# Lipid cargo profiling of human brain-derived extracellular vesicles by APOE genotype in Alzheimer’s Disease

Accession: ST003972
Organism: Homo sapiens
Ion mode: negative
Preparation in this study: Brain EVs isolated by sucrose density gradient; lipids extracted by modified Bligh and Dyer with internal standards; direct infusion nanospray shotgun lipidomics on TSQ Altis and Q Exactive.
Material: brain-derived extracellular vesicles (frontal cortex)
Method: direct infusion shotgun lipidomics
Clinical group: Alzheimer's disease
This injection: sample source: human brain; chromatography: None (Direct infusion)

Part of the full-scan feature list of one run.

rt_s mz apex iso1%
50 918.672 8.8e4 -
50 691.421 8.3e4 -
50 845.539 8.2e4 -
50 832.516 7.7e4 -
51 622.374 7.9e4 -
52 868.609 7.6e4 -
54 600.497 2.5e5 -
54 701.496 8.9e4 -
54 651.390 7.9e4 -
54 870.950 7.9e4 -
55 872.844 8.4e4 -
55 850.638 7.6e4 -
56 654.561 9.6e4 -
57 700.487 1.1e5 -
57 697.612 9.4e4 -
57 881.522 8.9e4 -
57 736.489 8.7e4 -
57 594.380 8.6e4 -
57 559.288 7.8e4 -
57 751.530 7.8e4 -
58 893.540 8.7e4 -
58 739.535 7.8e4 -
58 772.523 1.2e5 -
58 822.565 8.7e4 -
58 779.581 7.9e4 -
58 654.365 7.8e4 -
58 788.585 7.7e4 -
59 760.553 9.3e4 -
59 842.629 8.6e4 -
61 681.580 8.1e4 -
62 657.580 8.3e4 -
63 949.568 8.4e4 -
63 808.529 7.8e4 -
63 634.374 7.7e4 -
63 807.504 8.2e4 -
63 860.944 7.8e4 -
63 686.606 7.7e4 -
64 760.552 9.1e4 -
64 565.335 8.5e4 -
64 599.322 8.1e4 -
64 828.579 7.6e4 -
65 772.523 1.3e5 -
65 870.516 9.2e4 -
65 757.504 9.1e4 -
65 653.493 9.1e4 -
65 694.476 8.9e4 -
65 622.374 8.7e4 -
65 626.530 8.3e4 -
65 659.540 8.2e4 -
65 858.626 8.1e4 -
65 676.385 7.9e4 -
65 780.571 8.4e4 -
65 914.506 8.3e4 -
66 715.005 1.1e5 -
66 918.837 8.3e4 -
67 610.453 1.6e5 -
67 642.948 4.6e5 -
67 792.939 3.2e5 -
67 808.933 1.6e5 -
67 760.444 1.1e5 -
67 574.958 1.1e5 -
67 890.935 9.2e4 -
67 708.949 8.3e4 -
68 559.954 5.7e5 -
68 609.951 5.7e5 -
68 692.945 4.8e5 -
68 592.950 4.8e5 -
68 742.942 3.8e5 -
68 709.946 3.5e5 -
68 725.940 3.5e5 -
68 576.955 3.4e5 -
68 775.938 3.0e5 62
68 759.943 2.7e5 -
68 675.943 2.5e5 -
68 626.953 2.3e5 -
68 625.945 2.2e5 -
68 676.949 2.1e5 -
68 858.930 1.8e5 63
68 593.452 1.5e5 -
68 608.954 1.5e5 -
68 693.446 1.4e5 -
68 654.949 1.4e5 -
68 643.449 1.3e5 -
68 658.952 1.2e5 -
68 617.949 1.2e5 -
68 584.953 1.2e5 -
68 741.945 1.2e5 -
68 793.440 1.2e5 -
68 920.928 1.1e5 -
68 863.641 1.1e5 -
68 691.947 1.0e5 -
68 724.947 9.6e4 -
68 820.935 9.5e4 -
68 575.959 9.3e4 -
68 826.437 9.1e4 -
68 926.430 9.1e4 -
68 991.920 8.9e4 -
68 876.938 8.4e4 -
69 758.936 1.5e5 -
69 660.450 1.5e5 -
69 754.943 1.2e5 -
69 743.443 1.2e5 -
69 634.950 1.2e5 -
69 854.937 1.0e5 -
69 554.955 9.7e4 -
69 767.940 9.5e4 -
69 604.952 9.4e4 -
69 708.939 9.1e4 73
69 954.930 8.2e4 -
69 588.957 8.0e4 -
70 841.936 8.0e4 -
70 659.949 5.1e5 -
70 825.934 2.6e5 -
70 925.928 2.1e5 -
70 809.940 2.1e5 -
70 580.965 2.1e5 -
70 624.956 1.8e5 -
70 590.953 1.4e5 -
70 575.948 1.3e5 -
70 676.444 1.3e5 -
70 710.448 1.2e5 -
70 567.952 1.1e5 -
70 591.953 1.1e5 -
70 941.924 1.1e5 -
70 891.929 1.0e5 -
70 684.947 1.0e5 -
70 843.437 9.2e4 -
70 667.946 8.4e4 -
70 627.454 8.1e4 -
70 628.913 7.7e4 -
71 908.927 1.8e5 -
71 558.957 1.6e5 -
71 975.925 1.6e5 -
71 560.456 1.6e5 -
71 641.950 1.3e5 -
71 690.947 1.2e5 -
71 680.959 1.1e5 -
71 790.942 1.0e5 -
71 776.945 1.0e5 -
71 791.942 9.4e4 -
71 720.942 8.9e4 -
71 876.433 7.7e4 -
71 842.935 2.7e5 -
71 875.931 2.5e5 -
71 859.936 1.3e5 -
71 726.442 9.6e4 -
71 922.659 9.5e4 -
71 791.543 7.6e4 -
71 824.939 7.6e4 -
72 726.947 1.4e5 -
72 697.612 8.0e4 -
72 717.943 7.8e4 -
72 781.524 7.7e4 -
74 597.430 9.4e4 -
74 968.947 7.7e4 -
75 700.487 1.2e5 64
75 701.998 8.9e4 -
75 736.991 8.6e4 -
75 659.521 8.1e4 -
77 778.519 7.9e4 -
77 678.364 8.6e4 -
78 622.337 8.3e4 -
78 813.586 8.0e4 -
80 790.941 9.0e4 -
80 778.541 1.2e5 -
81 788.584 8.0e4 -
82 648.354 1.0e5 -
82 830.557 8.4e4 -
83 671.588 9.2e4 -
83 863.642 1.1e5 -
83 670.592 9.7e4 -
83 872.844 9.6e4 -
83 852.507 8.4e4 -
84 821.519 1.6e5 -
84 699.480 1.3e5 -
84 701.496 1.1e5 76
84 903.611 1.0e5 -
84 851.566 1.0e5 -
84 754.577 9.0e4 -
84 949.569 9.0e4 -
84 581.330 8.9e4 -
84 773.555 8.9e4 -
84 943.807 8.3e4 -
84 764.560 7.7e4 -
84 778.579 1.7e5 66
84 822.565 9.6e4 -
84 715.510 8.6e4 -
84 779.545 8.3e4 -
85 776.560 1.7e5 -
85 853.581 1.6e5 -
85 796.517 1.5e5 -
85 739.511 1.4e5 71
85 703.522 1.4e5 -
85 845.539 1.3e5 -
85 653.303 1.2e5 -
85 788.509 1.1e5 -
85 865.505 1.1e5 -
85 813.586 1.1e5 -
85 830.520 1.0e5 -
85 914.587 9.6e4 -
85 674.369 9.5e4 -
85 930.502 8.8e4 -
85 899.533 7.9e4 -
85 632.358 7.8e4 -
85 680.959 7.7e4 -
85 558.334 7.6e4 -
85 724.990 2.8e5 -
85 822.530 2.3e5 -
85 749.536 1.6e5 -
85 850.562 1.4e5 -
85 814.526 1.3e5 -
85 793.440 1.1e5 -
85 941.925 1.1e5 -
85 722.515 1.1e5 -
85 760.553 1.0e5 -
85 870.553 1.0e5 -
85 622.374 1.0e5 -
85 668.577 8.0e4 -
86 669.460 1.5e5 -
86 776.944 1.2e5 -
86 617.949 1.2e5 -
86 807.504 1.1e5 -
86 868.609 1.0e5 -
86 845.614 9.8e4 -
86 620.358 9.6e4 -
86 872.532 9.4e4 -
86 678.400 9.2e4 -
86 935.672 9.2e4 -
86 692.380 9.0e4 -
86 717.529 9.0e4 -
86 622.337 8.8e4 -
86 575.483 8.7e4 -
86 870.517 8.3e4 -
86 559.288 8.2e4 -
86 745.559 8.2e4 -
86 830.594 8.1e4 -
86 842.629 8.0e4 -
86 671.467 7.9e4 -
86 669.298 7.8e4 -
86 868.538 7.8e4 -
86 810.568 1.8e5 -
86 712.312 1.7e5 -
86 723.481 1.7e5 -
86 792.558 1.6e5 -
86 567.537 1.3e5 -
86 676.385 1.2e5 -
86 608.322 1.2e5 -
86 596.473 1.1e5 -
86 641.950 1.1e5 -
86 637.357 8.4e4 -
86 760.950 8.3e4 -
86 698.472 8.1e4 -
87 723.499 1.4e5 -
87 881.503 1.2e5 -
87 788.584 1.1e5 -
87 843.437 1.0e5 -
87 899.514 1.0e5 -
87 658.952 9.4e4 -
87 752.562 8.9e4 -
87 828.541 8.8e4 -
87 931.641 8.1e4 -
87 902.547 7.8e4 -
87 619.417 1.8e5 65
87 827.565 1.0e5 -
87 780.570 9.5e4 -
87 876.433 9.3e4 -
87 599.322 7.6e4 -
88 756.520 9.6e4 -
88 856.537 1.0e5 -
88 631.546 9.5e4 -
88 909.933 8.5e4 -
89 711.309 4.0e5 -
89 880.500 2.3e5 -
89 676.950 1.8e5 -
89 718.396 1.1e5 -
89 817.506 1.0e5 -
89 691.947 1.0e5 -
89 819.539 9.9e4 -
89 786.569 3.2e5 -
89 834.588 2.8e5 46
89 742.541 2.8e5 -
89 601.324 2.7e5 25
89 800.511 2.4e5 -
89 842.936 2.3e5 -
89 875.932 2.1e5 -
89 882.515 2.1e5 47
89 806.550 2.0e5 -
89 918.667 1.9e5 -
89 879.609 1.8e5 -
89 859.536 1.7e5 -
89 564.537 1.6e5 -
89 859.936 1.5e5 -
89 826.563 1.3e5 -
89 565.521 1.2e5 -
89 867.524 1.2e5 -
89 587.309 1.1e5 -
89 960.938 1.1e5 -
89 851.530 1.1e5 -
89 751.530 1.1e5 -
89 881.522 1.0e5 -
89 575.949 1.0e5 -
89 832.516 1.0e5 -
89 740.013 1.0e5 -
89 758.936 9.9e4 -
89 828.579 9.8e4 -
89 654.364 9.4e4 -
89 826.681 9.1e4 -
89 694.476 8.7e4 -
89 793.505 8.2e4 -
89 896.495 8.2e4 -
89 736.489 8.1e4 -
90 648.354 8.9e4 -
90 710.448 8.3e4 -
91 975.925 1.6e5 -
91 760.444 8.7e4 -
92 726.442 1.0e5 -
92 826.436 1.2e5 -
92 898.546 1.1e5 -
92 772.524 1.1e5 -
92 828.542 1.0e5 -
92 760.550 9.6e4 -
92 567.952 9.3e4 -
92 843.522 8.7e4 -
92 741.944 8.6e4 -
92 596.473 8.5e4 -
93 830.520 8.8e4 -
93 700.989 8.0e4 -
93 575.483 7.6e4 -
94 935.672 8.3e4 -
94 660.450 1.0e5 -
94 670.592 9.1e4 -
94 699.982 8.3e4 -
95 901.630 1.1e5 -
95 637.357 8.3e4 -
95 976.933 9.2e4 -
96 991.922 1.1e5 -
97 737.998 1.3e5 -
97 701.998 1.0e5 -
97 654.365 9.0e4 -
97 667.946 7.6e4 -
98 567.437 1.8e5 -
98 841.938 8.9e4 -
98 843.437 8.9e4 -
99 743.444 1.0e5 -
99 909.933 8.7e4 -
99 760.552 7.6e4 -
100 566.444 2.5e5 -
100 876.434 1.5e5 -
100 643.449 1.2e5 -
100 870.517 1.1e5 -
100 812.511 1.1e5 -
100 772.524 1.1e5 -
100 575.949 9.9e4 -
100 585.436 9.8e4 -
100 872.567 8.7e4 -
100 791.941 8.1e4 -
100 808.933 1.4e5 -
100 715.005 1.3e5 -
100 793.440 8.8e4 -
100 801.514 8.7e4 -
101 825.934 3.1e5 -
101 949.532 1.2e5 -
101 701.496 1.0e5 -
101 822.565 9.4e4 -
101 568.441 9.0e4 -
101 856.537 8.8e4 -
101 973.841 8.2e4 -
101 617.949 7.8e4 -
102 565.440 5.8e5 -
102 892.933 2.5e5 -
102 888.569 2.5e5 -
102 819.521 2.1e5 -
102 942.929 1.7e5 -
102 958.924 1.6e5 -
102 900.528 1.5e5 -
102 818.535 1.5e5 50
102 866.522 1.5e5 -
102 728.526 1.4e5 -
102 723.983 1.3e5 -
102 784.516 1.3e5 -
102 693.447 1.2e5 -
102 862.612 1.2e5 -
102 914.507 1.0e5 -
102 565.335 1.0e5 -
102 581.330 9.9e4 -
102 575.483 9.8e4 -
102 868.608 9.6e4 -
102 593.452 9.2e4 -
102 590.953 9.1e4 -
102 559.288 9.1e4 -
102 811.571 8.9e4 -
102 868.537 8.9e4 -
102 827.565 8.8e4 -
102 597.430 8.7e4 -
102 941.925 8.5e4 -
102 717.943 8.4e4 -
102 854.522 8.2e4 -
102 813.586 7.7e4 -
102 781.523 1.1e5 -
102 876.938 9.6e4 -
